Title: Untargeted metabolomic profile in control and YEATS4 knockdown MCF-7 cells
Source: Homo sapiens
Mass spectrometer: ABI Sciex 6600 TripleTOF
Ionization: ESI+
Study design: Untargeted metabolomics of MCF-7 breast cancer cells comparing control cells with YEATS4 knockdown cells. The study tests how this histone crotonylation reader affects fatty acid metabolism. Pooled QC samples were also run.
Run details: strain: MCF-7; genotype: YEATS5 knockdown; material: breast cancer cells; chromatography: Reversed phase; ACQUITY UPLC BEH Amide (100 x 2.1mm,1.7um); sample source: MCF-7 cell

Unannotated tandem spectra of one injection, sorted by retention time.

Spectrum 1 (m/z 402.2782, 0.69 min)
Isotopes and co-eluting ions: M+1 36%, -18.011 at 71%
<p m="67.055" h="93.7"/>
<p m="74.024" h="53.0"/>
<p m="79.060" h="53.0"/>
<p m="81.073" h="39.7"/>
<p m="91.056" h="53.0"/>
<p m="93.072" h="39.7"/>
<p m="95.086" h="53.0"/>
<p m="109.104" h="39.7"/>
<p m="117.073" h="53.0"/>
<p m="119.089" h="91.8"/>
<p m="133.103" h="39.7"/>
<p m="145.104" h="39.7"/>
<p m="157.110" h="39.7"/>
<p m="158.112" h="39.7"/>
<p m="187.154" h="39.7"/>
<p m="292.275" h="100.0"/>
<p m="310.291" h="53.0"/>
<p m="384.276" h="66.3"/>

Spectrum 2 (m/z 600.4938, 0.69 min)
<p m="73.066" h="33.1"/>
<p m="89.059" h="66.2"/>
<p m="95.089" h="33.1"/>
<p m="119.064" h="16.5"/>
<p m="132.072" h="16.5"/>
<p m="133.092" h="100.0"/>
<p m="135.116" h="16.5"/>
<p m="139.084" h="16.5"/>
<p m="140.062" h="16.5"/>
<p m="177.118" h="82.7"/>
<p m="221.147" h="33.1"/>
<p m="257.257" h="33.1"/>
<p m="313.301" h="33.1"/>
<p m="314.289" h="33.1"/>
<p m="384.276" h="33.1"/>
<p m="415.264" h="49.6"/>
<p m="547.288" h="33.1"/>
<p m="583.477" h="49.6"/>

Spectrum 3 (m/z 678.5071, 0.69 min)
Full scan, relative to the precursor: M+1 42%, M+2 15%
<p m="45.034" h="3.9"/>
<p m="71.087" h="6.6"/>
<p m="87.048" h="7.0"/>
<p m="89.062" h="22.4"/>
<p m="131.073" h="7.5"/>
<p m="133.092" h="27.6"/>
<p m="175.106" h="4.0"/>
<p m="177.118" h="18.1"/>
<p m="209.120" h="4.6"/>
<p m="211.139" h="5.9"/>
<p m="221.145" h="5.2"/>
<p m="265.177" h="4.7"/>
<p m="291.241" h="16.3"/>
<p m="309.202" h="4.7"/>
<p m="335.272" h="8.5"/>
<p m="535.333" h="7.3"/>
<p m="661.482" h="67.3"/>
<p m="678.514" h="100.0"/>

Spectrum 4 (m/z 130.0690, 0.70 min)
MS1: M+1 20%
<p m="50.016" h="3.0"/>
<p m="51.023" h="4.5"/>
<p m="53.042" h="4.5"/>
<p m="74.026" h="6.0"/>
<p m="77.040" h="47.4"/>
<p m="103.058" h="56.4"/>
<p m="105.051" h="3.0"/>
<p m="128.053" h="10.1"/>
<p m="130.069" h="100.0"/>

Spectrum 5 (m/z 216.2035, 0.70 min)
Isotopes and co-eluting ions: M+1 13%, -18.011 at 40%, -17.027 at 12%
<p m="41.040" h="14.7"/>
<p m="43.055" h="27.0"/>
<p m="44.012" h="5.8"/>
<p m="55.055" h="100.0"/>
<p m="57.070" h="21.2"/>
<p m="67.055" h="11.8"/>
<p m="69.072" h="73.4"/>
<p m="71.089" h="9.6"/>
<p m="79.056" h="20.1"/>
<p m="81.072" h="29.2"/>
<p m="83.089" h="59.5"/>
<p m="93.072" h="22.8"/>
<p m="95.088" h="26.0"/>
<p m="97.103" h="29.2"/>
<p m="100.078" h="6.2"/>
<p m="107.089" h="21.9"/>
<p m="121.105" h="12.1"/>
<p m="125.099" h="5.8"/>

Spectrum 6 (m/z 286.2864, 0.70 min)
<p m="44.051" h="24.2"/>
<p m="55.056" h="48.4"/>
<p m="57.071" h="36.3"/>
<p m="67.057" h="24.2"/>
<p m="69.070" h="60.5"/>
<p m="70.069" h="36.3"/>
<p m="71.089" h="36.3"/>
<p m="81.076" h="36.3"/>
<p m="83.087" h="94.2"/>
<p m="85.102" h="24.2"/>
<p m="86.060" h="36.3"/>
<p m="88.077" h="36.3"/>
<p m="93.073" h="24.2"/>
<p m="95.084" h="48.4"/>
<p m="106.091" h="88.8"/>
<p m="107.086" h="36.3"/>
<p m="126.060" h="36.3"/>
<p m="286.283" h="100.0"/>

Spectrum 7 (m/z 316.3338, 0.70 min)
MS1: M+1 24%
<p m="57.071" h="15.6"/>
<p m="67.058" h="6.1"/>
<p m="69.073" h="6.1"/>
<p m="70.070" h="7.6"/>
<p m="71.087" h="35.0"/>
<p m="81.074" h="16.4"/>
<p m="83.086" h="10.2"/>
<p m="85.103" h="18.2"/>
<p m="86.098" h="11.2"/>
<p m="88.077" h="39.3"/>
<p m="95.089" h="8.8"/>
<p m="97.103" h="9.8"/>
<p m="106.088" h="69.1"/>
<p m="107.089" h="6.1"/>
<p m="109.104" h="21.8"/>
<p m="123.119" h="9.0"/>
<p m="147.119" h="6.1"/>
<p m="316.333" h="100.0"/>

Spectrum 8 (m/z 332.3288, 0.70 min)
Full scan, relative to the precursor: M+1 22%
<p m="43.055" h="3.0"/>
<p m="57.071" h="19.6"/>
<p m="70.068" h="18.7"/>
<p m="71.087" h="13.3"/>
<p m="85.103" h="5.9"/>
<p m="88.079" h="51.3"/>
<p m="102.095" h="4.0"/>
<p m="106.088" h="3.0"/>
<p m="132.108" h="14.4"/>
<p m="150.116" h="16.5"/>
<p m="270.291" h="51.1"/>
<p m="314.319" h="7.7"/>
<p m="316.341" h="9.7"/>
<p m="332.328" h="100.0"/>

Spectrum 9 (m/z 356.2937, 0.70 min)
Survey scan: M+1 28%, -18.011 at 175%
<p m="67.054" h="14.9"/>
<p m="69.072" h="13.5"/>
<p m="74.024" h="53.6"/>
<p m="81.071" h="18.6"/>
<p m="83.086" h="11.4"/>
<p m="95.088" h="25.4"/>
<p m="109.105" h="17.0"/>
<p m="119.090" h="20.5"/>
<p m="262.265" h="37.4"/>
<p m="270.289" h="13.8"/>
<p m="275.249" h="11.4"/>
<p m="290.258" h="14.5"/>
<p m="292.273" h="55.4"/>
<p m="302.263" h="11.4"/>
<p m="310.283" h="100.0"/>
<p m="320.275" h="20.4"/>
<p m="332.323" h="34.6"/>
<p m="338.280" h="73.0"/>

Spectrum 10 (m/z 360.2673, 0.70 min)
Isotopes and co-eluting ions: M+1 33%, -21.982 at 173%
<p m="58.033" h="40.0"/>
<p m="67.058" h="60.0"/>
<p m="79.060" h="60.0"/>
<p m="81.077" h="60.0"/>
<p m="84.082" h="80.0"/>
<p m="91.060" h="60.0"/>
<p m="94.066" h="60.0"/>
<p m="95.086" h="80.0"/>
<p m="96.084" h="60.0"/>
<p m="105.073" h="60.0"/>
<p m="107.086" h="60.0"/>
<p m="119.087" h="80.0"/>
<p m="120.088" h="100.0"/>
<p m="145.103" h="80.0"/>
<p m="182.123" h="60.0"/>
<p m="310.286" h="60.0"/>
<p m="338.290" h="80.0"/>
<p m="360.266" h="100.0"/>

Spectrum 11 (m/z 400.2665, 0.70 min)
<p m="67.059" h="21.2"/>
<p m="79.055" h="21.2"/>
<p m="80.054" h="31.8"/>
<p m="81.071" h="31.8"/>
<p m="89.058" h="21.2"/>
<p m="91.059" h="21.2"/>
<p m="93.072" h="21.2"/>
<p m="94.067" h="31.8"/>
<p m="95.092" h="21.2"/>
<p m="96.044" h="21.2"/>
<p m="98.064" h="21.2"/>
<p m="105.073" h="21.2"/>
<p m="107.090" h="21.2"/>
<p m="109.107" h="31.8"/>
<p m="119.089" h="31.8"/>
<p m="133.100" h="31.8"/>
<p m="318.256" h="100.0"/>
<p m="382.117" h="31.8"/>

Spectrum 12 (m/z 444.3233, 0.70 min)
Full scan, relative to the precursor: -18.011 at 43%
<p m="41.038" h="50.0"/>
<p m="55.056" h="75.0"/>
<p m="69.070" h="100.0"/>
<p m="81.073" h="75.0"/>
<p m="83.087" h="75.0"/>
<p m="95.088" h="50.0"/>
<p m="97.108" h="75.0"/>
<p m="99.077" h="50.0"/>
<p m="107.089" h="50.0"/>
<p m="109.110" h="100.0"/>
<p m="110.066" h="50.0"/>
<p m="121.108" h="50.0"/>
<p m="127.116" h="50.0"/>
<p m="135.120" h="75.0"/>
<p m="137.102" h="75.0"/>
<p m="147.124" h="50.0"/>
<p m="153.132" h="50.0"/>
<p m="222.162" h="75.0"/>

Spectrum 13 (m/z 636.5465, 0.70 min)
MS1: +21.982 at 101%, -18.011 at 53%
<p m="67.055" h="40.0"/>
<p m="69.075" h="40.0"/>
<p m="137.095" h="20.0"/>
<p m="139.115" h="40.0"/>
<p m="141.132" h="40.0"/>
<p m="147.102" h="20.0"/>
<p m="151.118" h="40.0"/>
<p m="245.235" h="60.0"/>
<p m="263.244" h="80.0"/>
<p m="290.249" h="100.0"/>
<p m="291.241" h="40.0"/>
<p m="308.272" h="60.0"/>
<p m="309.264" h="60.0"/>
<p m="338.280" h="80.0"/>
<p m="356.289" h="80.0"/>
<p m="372.286" h="40.0"/>
<p m="590.518" h="40.0"/>
<p m="618.529" h="80.0"/>

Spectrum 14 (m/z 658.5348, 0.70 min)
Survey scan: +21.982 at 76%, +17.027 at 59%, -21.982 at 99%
<p m="89.062" h="41.4"/>
<p m="133.090" h="55.6"/>
<p m="177.120" h="45.7"/>
<p m="219.133" h="16.6"/>
<p m="221.143" h="16.6"/>
<p m="223.164" h="16.6"/>
<p m="271.276" h="16.6"/>
<p m="309.250" h="24.9"/>
<p m="332.282" h="16.6"/>
<p m="338.288" h="24.9"/>
<p m="376.266" h="16.6"/>
<p m="440.359" h="16.6"/>
<p m="459.298" h="100.0"/>
<p m="497.401" h="16.6"/>
<p m="618.533" h="16.6"/>
<p m="636.551" h="33.1"/>
<p m="640.525" h="24.9"/>
<p m="641.496" h="41.4"/>

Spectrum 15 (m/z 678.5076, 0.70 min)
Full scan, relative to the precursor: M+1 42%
<p m="87.044" h="7.5"/>
<p m="89.062" h="22.4"/>
<p m="131.075" h="7.7"/>
<p m="133.090" h="33.3"/>
<p m="175.102" h="5.4"/>
<p m="177.118" h="20.7"/>
<p m="221.147" h="6.4"/>
<p m="247.218" h="5.4"/>
<p m="255.167" h="4.4"/>
<p m="265.182" h="4.4"/>
<p m="291.243" h="17.4"/>
<p m="317.256" h="5.8"/>
<p m="335.270" h="14.6"/>
<p m="535.327" h="8.0"/>
<p m="617.450" h="5.4"/>
<p m="658.551" h="4.4"/>
<p m="661.479" h="59.1"/>
<p m="678.503" h="100.0"/>

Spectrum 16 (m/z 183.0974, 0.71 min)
<p m="43.049" h="1.6"/>
<p m="58.007" h="1.6"/>
<p m="70.040" h="1.6"/>
<p m="72.083" h="3.2"/>
<p m="78.043" h="1.6"/>
<p m="80.976" h="3.2"/>
<p m="84.083" h="1.6"/>
<p m="95.089" h="1.6"/>
<p m="97.065" h="1.6"/>
<p m="98.986" h="21.8"/>
<p m="109.071" h="1.6"/>
<p m="115.061" h="15.5"/>
<p m="120.089" h="1.6"/>
<p m="120.975" h="1.6"/>
<p m="142.073" h="8.0"/>
<p m="156.083" h="3.2"/>
<p m="168.078" h="10.0"/>
<p m="183.097" h="100.0"/>

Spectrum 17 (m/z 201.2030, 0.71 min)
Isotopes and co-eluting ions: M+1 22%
<p m="44.051" h="16.2"/>
<p m="69.070" h="18.3"/>
<p m="71.086" h="12.0"/>
<p m="86.098" h="100.0"/>
<p m="88.116" h="13.5"/>
<p m="183.101" h="7.6"/>

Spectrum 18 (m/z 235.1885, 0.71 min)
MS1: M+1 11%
<p m="42.056" h="7.4"/>
<p m="43.018" h="11.2"/>
<p m="44.051" h="11.2"/>
<p m="56.050" h="79.2"/>
<p m="57.069" h="7.4"/>
<p m="61.010" h="39.4"/>
<p m="67.057" h="7.4"/>
<p m="69.073" h="7.4"/>
<p m="74.063" h="7.4"/>
<p m="79.055" h="7.4"/>
<p m="86.098" h="100.0"/>
<p m="91.053" h="7.4"/>
<p m="99.059" h="7.4"/>
<p m="104.057" h="24.6"/>
<p m="105.073" h="77.6"/>
<p m="122.100" h="14.9"/>
<p m="136.071" h="11.2"/>
<p m="156.083" h="11.2"/>

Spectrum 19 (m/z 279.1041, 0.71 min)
<p m="57.071" h="9.7"/>
<p m="149.028" h="100.0"/>
<p m="201.050" h="6.1"/>
<p m="279.105" h="5.4"/>

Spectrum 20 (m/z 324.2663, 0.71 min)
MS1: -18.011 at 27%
<p m="55.056" h="4.8"/>
<p m="57.072" h="4.8"/>
<p m="69.074" h="8.1"/>
<p m="81.072" h="4.8"/>
<p m="83.087" h="4.8"/>
<p m="87.046" h="4.8"/>
<p m="95.089" h="4.8"/>
<p m="107.090" h="6.4"/>
<p m="149.029" h="100.0"/>
<p m="201.058" h="4.8"/>
<p m="279.109" h="8.1"/>
<p m="324.271" h="4.8"/>

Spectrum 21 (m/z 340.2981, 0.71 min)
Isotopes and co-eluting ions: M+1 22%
<p m="55.056" h="10.5"/>
<p m="58.029" h="10.5"/>
<p m="67.055" h="20.5"/>
<p m="69.072" h="13.1"/>
<p m="70.067" h="96.5"/>
<p m="81.073" h="70.3"/>
<p m="82.066" h="10.5"/>
<p m="83.089" h="14.6"/>
<p m="95.088" h="33.6"/>
<p m="97.102" h="13.1"/>
<p m="109.104" h="14.8"/>
<p m="140.147" h="100.0"/>
<p m="168.180" h="25.3"/>
<p m="180.139" h="14.6"/>
<p m="198.155" h="33.1"/>
<p m="208.172" h="71.0"/>
<p m="226.189" h="93.9"/>
<p m="322.290" h="17.0"/>

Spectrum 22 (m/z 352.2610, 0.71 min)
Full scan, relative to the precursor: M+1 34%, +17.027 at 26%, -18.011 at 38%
<p m="57.070" h="40.0"/>
<p m="67.057" h="80.0"/>
<p m="69.081" h="40.0"/>
<p m="79.054" h="60.0"/>
<p m="81.073" h="100.0"/>
<p m="83.092" h="40.0"/>
<p m="93.075" h="60.0"/>
<p m="95.091" h="60.0"/>
<p m="107.089" h="60.0"/>
<p m="109.102" h="80.0"/>
<p m="110.061" h="60.0"/>
<p m="140.023" h="60.0"/>
<p m="140.150" h="60.0"/>
<p m="180.144" h="60.0"/>
<p m="208.178" h="80.0"/>
<p m="252.177" h="60.0"/>
<p m="322.285" h="60.0"/>
<p m="352.266" h="100.0"/>

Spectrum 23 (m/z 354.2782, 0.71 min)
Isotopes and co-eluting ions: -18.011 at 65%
<p m="41.040" h="27.6"/>
<p m="43.056" h="27.6"/>
<p m="55.054" h="27.6"/>
<p m="57.072" h="27.6"/>
<p m="58.065" h="27.6"/>
<p m="67.054" h="69.1"/>
<p m="69.073" h="41.5"/>
<p m="81.072" h="100.0"/>
<p m="83.089" h="96.4"/>
<p m="95.086" h="69.1"/>
<p m="105.075" h="41.5"/>
<p m="190.088" h="41.5"/>
<p m="279.128" h="41.5"/>
<p m="285.910" h="41.5"/>
<p m="290.256" h="41.5"/>
<p m="308.272" h="69.1"/>
<p m="318.253" h="41.5"/>
<p m="354.276" h="55.3"/>

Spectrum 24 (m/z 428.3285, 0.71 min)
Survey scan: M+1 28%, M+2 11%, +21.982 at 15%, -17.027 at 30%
<p m="55.055" h="50.0"/>
<p m="69.072" h="75.0"/>
<p m="81.073" h="50.0"/>
<p m="83.089" h="50.0"/>
<p m="93.072" h="75.0"/>
<p m="97.108" h="50.0"/>
<p m="101.061" h="50.0"/>
<p m="109.101" h="50.0"/>
<p m="113.099" h="50.0"/>
<p m="121.103" h="50.0"/>
<p m="146.028" h="100.0"/>
<p m="153.099" h="50.0"/>
<p m="155.116" h="50.0"/>
<p m="165.139" h="50.0"/>
<p m="173.138" h="50.0"/>
<p m="224.177" h="50.0"/>
<p m="263.244" h="50.0"/>
<p m="393.294" h="50.0"/>

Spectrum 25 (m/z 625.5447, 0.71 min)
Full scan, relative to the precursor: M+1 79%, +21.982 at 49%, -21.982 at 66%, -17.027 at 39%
<p m="55.055" h="3.9"/>
<p m="57.037" h="3.9"/>
<p m="67.055" h="3.9"/>
<p m="69.069" h="3.9"/>
<p m="81.073" h="5.8"/>
<p m="83.089" h="3.9"/>
<p m="91.060" h="3.9"/>
<p m="93.073" h="3.9"/>
<p m="95.088" h="5.8"/>
<p m="97.103" h="3.9"/>
<p m="105.071" h="3.9"/>
<p m="107.090" h="3.9"/>
<p m="109.105" h="3.9"/>
<p m="121.106" h="3.9"/>
<p m="135.123" h="5.8"/>
<p m="269.241" h="5.8"/>
<p m="339.294" h="32.1"/>
<p m="625.543" h="100.0"/>

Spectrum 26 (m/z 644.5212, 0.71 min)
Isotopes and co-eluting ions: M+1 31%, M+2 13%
<p m="45.033" h="12.2"/>
<p m="71.086" h="18.3"/>
<p m="85.107" h="18.3"/>
<p m="87.044" h="12.2"/>
<p m="89.061" h="49.6"/>
<p m="117.093" h="18.3"/>
<p m="133.087" h="81.7"/>
<p m="177.117" h="55.8"/>
<p m="221.145" h="18.3"/>
<p m="257.259" h="24.4"/>
<p m="265.179" h="18.3"/>
<p m="309.203" h="18.3"/>
<p m="339.299" h="18.3"/>
<p m="459.304" h="39.1"/>
<p m="617.450" h="18.3"/>
<p m="625.547" h="75.3"/>
<p m="627.499" h="66.2"/>
<p m="644.518" h="100.0"/>

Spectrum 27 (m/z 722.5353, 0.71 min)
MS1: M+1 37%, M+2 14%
<p m="87.047" h="4.6"/>
<p m="89.062" h="7.5"/>
<p m="131.076" h="2.6"/>
<p m="133.092" h="11.9"/>
<p m="175.106" h="3.7"/>
<p m="177.117" h="9.9"/>
<p m="219.131" h="2.3"/>
<p m="221.147" h="6.0"/>
<p m="247.213" h="1.9"/>
<p m="265.182" h="2.3"/>
<p m="291.246" h="7.8"/>
<p m="309.207" h="2.8"/>
<p m="335.270" h="5.2"/>
<p m="353.232" h="2.3"/>
<p m="579.373" h="3.1"/>
<p m="617.453" h="2.3"/>
<p m="705.508" h="41.9"/>
<p m="722.539" h="100.0"/>

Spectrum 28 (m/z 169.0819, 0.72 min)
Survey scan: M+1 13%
<p m="41.040" h="1.1"/>
<p m="57.071" h="2.3"/>
<p m="70.997" h="1.1"/>
<p m="79.054" h="1.1"/>
<p m="81.045" h="4.7"/>
<p m="89.038" h="1.1"/>
<p m="96.045" h="6.4"/>
<p m="98.049" h="1.7"/>
<p m="99.029" h="1.1"/>
<p m="108.080" h="1.1"/>
<p m="110.064" h="1.1"/>
<p m="112.028" h="1.1"/>
<p m="113.033" h="6.0"/>
<p m="115.057" h="15.0"/>
<p m="126.041" h="1.7"/>
<p m="140.055" h="1.7"/>
<p m="142.066" h="7.2"/>
<p m="169.079" h="100.0"/>

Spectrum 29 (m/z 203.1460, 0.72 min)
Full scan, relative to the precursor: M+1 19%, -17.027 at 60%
<p m="44.050" h="18.4"/>
<p m="77.041" h="6.0"/>
<p m="86.098" h="54.1"/>
<p m="130.068" h="70.6"/>
<p m="132.046" h="100.0"/>
<p m="157.078" h="11.5"/>
<p m="158.063" h="12.5"/>

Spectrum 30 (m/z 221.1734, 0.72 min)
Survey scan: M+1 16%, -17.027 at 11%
<p m="55.055" h="18.3"/>
<p m="56.049" h="11.2"/>
<p m="61.012" h="10.7"/>
<p m="72.082" h="100.0"/>
<p m="105.071" h="61.6"/>
<p m="122.103" h="6.9"/>
<p m="130.071" h="4.9"/>
<p m="132.048" h="4.9"/>
<p m="157.082" h="9.3"/>
<p m="158.065" h="4.9"/>
